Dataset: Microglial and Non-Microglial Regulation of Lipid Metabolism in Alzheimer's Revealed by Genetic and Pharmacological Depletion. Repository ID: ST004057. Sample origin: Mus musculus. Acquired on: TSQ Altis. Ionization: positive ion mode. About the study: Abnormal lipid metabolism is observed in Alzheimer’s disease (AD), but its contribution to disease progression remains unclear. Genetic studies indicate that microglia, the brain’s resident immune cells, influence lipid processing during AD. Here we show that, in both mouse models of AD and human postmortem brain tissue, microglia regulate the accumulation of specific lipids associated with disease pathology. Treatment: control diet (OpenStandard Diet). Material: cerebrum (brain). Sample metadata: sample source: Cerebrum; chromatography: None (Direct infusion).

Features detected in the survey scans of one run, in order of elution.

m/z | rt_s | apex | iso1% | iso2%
830.4 | 366 | 3.4e5 | - | -
729.0 | 366 | 3.1e5 | 66 | -
864.6 | 366 | 3.0e5 | - | -
854.2 | 367 | 2.6e5 | - | -
990.8 | 367 | 2.5e5 | - | -
723.6 | 368 | 8.4e5 | - | -
750.0 | 368 | 3.7e5 | - | -
879.7 | 368 | 2.7e5 | - | -
959.8 | 368 | 2.6e5 | - | -
826.0 | 368 | 2.5e5 | - | -
803.3 | 369 | 5.7e5 | - | -
747.0 | 369 | 4.1e5 | - | -
860.6 | 369 | 3.9e5 | - | -
746.2 | 369 | 3.8e5 | - | -
859.4 | 369 | 3.6e5 | - | -
879.5 | 369 | 3.3e5 | - | -
731.5 | 369 | 3.1e5 | - | -
896.8 | 369 | 2.9e5 | - | -
726.6 | 369 | 2.6e5 | - | -
712.9 | 369 | 2.4e5 | - | -
942.9 | 369 | 2.2e5 | - | -
602.6 | 370 | 2.8e5 | - | -
958.8 | 370 | 2.5e5 | - | -
911.7 | 370 | 2.4e5 | - | -
645.5 | 370 | 4.7e5 | - | -
644.6 | 370 | 2.8e5 | - | -
878.6 | 370 | 2.6e5 | - | -
701.0 | 370 | 2.5e5 | - | -
631.2 | 370 | 2.4e5 | - | -
707.9 | 371 | 2.5e5 | - | -
900.8 | 371 | 2.4e5 | - | -
870.9 | 371 | 2.3e5 | 86 | -
904.3 | 371 | 2.3e5 | 84 | -
983.7 | 372 | 2.6e5 | - | -
988.9 | 372 | 2.5e5 | - | -
883.9 | 372 | 2.5e5 | 88 | -
864.7 | 372 | 2.2e5 | - | -
980.7 | 372 | 2.2e5 | - | -
748.5 | 373 | 4.6e5 | - | -
750.9 | 373 | 3.6e5 | - | -
829.6 | 373 | 3.3e5 | - | -
914.3 | 373 | 3.0e5 | - | -
901.4 | 373 | 3.0e5 | - | -
946.6 | 373 | 2.9e5 | - | -
947.9 | 373 | 2.3e5 | - | -
945.0 | 373 | 2.2e5 | - | -
844.4 | 374 | 3.4e5 | - | -
704.6 | 374 | 3.1e5 | - | -
645.7 | 374 | 2.4e5 | - | -
870.3 | 374 | 2.4e5 | - | -
899.0 | 374 | 2.4e5 | - | -
933.2 | 374 | 2.3e5 | - | -
654.8 | 374 | 2.3e5 | - | -
922.9 | 374 | 2.3e5 | - | -
930.9 | 374 | 2.3e5 | - | -
663.7 | 374 | 2.8e5 | - | -
873.7 | 374 | 2.4e5 | - | -
708.8 | 374 | 2.4e5 | - | -
920.1 | 374 | 2.3e5 | 92 | -
700.3 | 375 | 4.8e5 | 37 | -
692.8 | 375 | 3.3e5 | - | -
962.2 | 375 | 3.1e5 | 91 | -
943.5 | 375 | 2.5e5 | - | -
702.4 | 375 | 2.4e5 | - | -
703.0 | 375 | 2.4e5 | - | -
942.1 | 375 | 2.3e5 | - | -
719.6 | 375 | 2.3e5 | - | -
753.7 | 376 | 9.3e5 | - | -
710.6 | 376 | 4.4e5 | - | -
826.9 | 376 | 2.6e5 | - | -
904.8 | 376 | 2.3e5 | - | -
964.3 | 377 | 3.6e5 | - | -
635.4 | 377 | 3.3e5 | - | -
623.1 | 377 | 2.8e5 | - | -
902.3 | 377 | 2.7e5 | - | -
637.0 | 377 | 2.6e5 | - | -
732.9 | 377 | 2.5e5 | - | -
906.4 | 377 | 2.4e5 | - | -
633.6 | 377 | 2.3e5 | - | -
674.8 | 378 | 3.5e5 | - | -
955.6 | 378 | 2.9e5 | - | -
721.4 | 378 | 2.8e5 | - | -
880.5 | 378 | 2.7e5 | 77 | -
851.9 | 378 | 4.1e5 | - | -
733.5 | 378 | 3.2e5 | - | -
707.6 | 378 | 2.8e5 | - | -
711.7 | 378 | 2.7e5 | - | -
705.6 | 378 | 2.7e5 | - | -
894.7 | 378 | 2.6e5 | - | -
927.4 | 378 | 2.5e5 | - | -
912.3 | 378 | 2.4e5 | - | -
918.7 | 378 | 2.4e5 | - | -
962.7 | 378 | 2.2e5 | - | -
601.5 | 379 | 6.4e5 | - | -
827.8 | 379 | 5.2e5 | - | -
777.8 | 379 | 5.0e5 | - | -
912.7 | 379 | 3.0e5 | - | -
951.8 | 379 | 2.6e5 | - | -
674.0 | 380 | 3.0e5 | - | -
698.5 | 380 | 3.0e5 | - | -
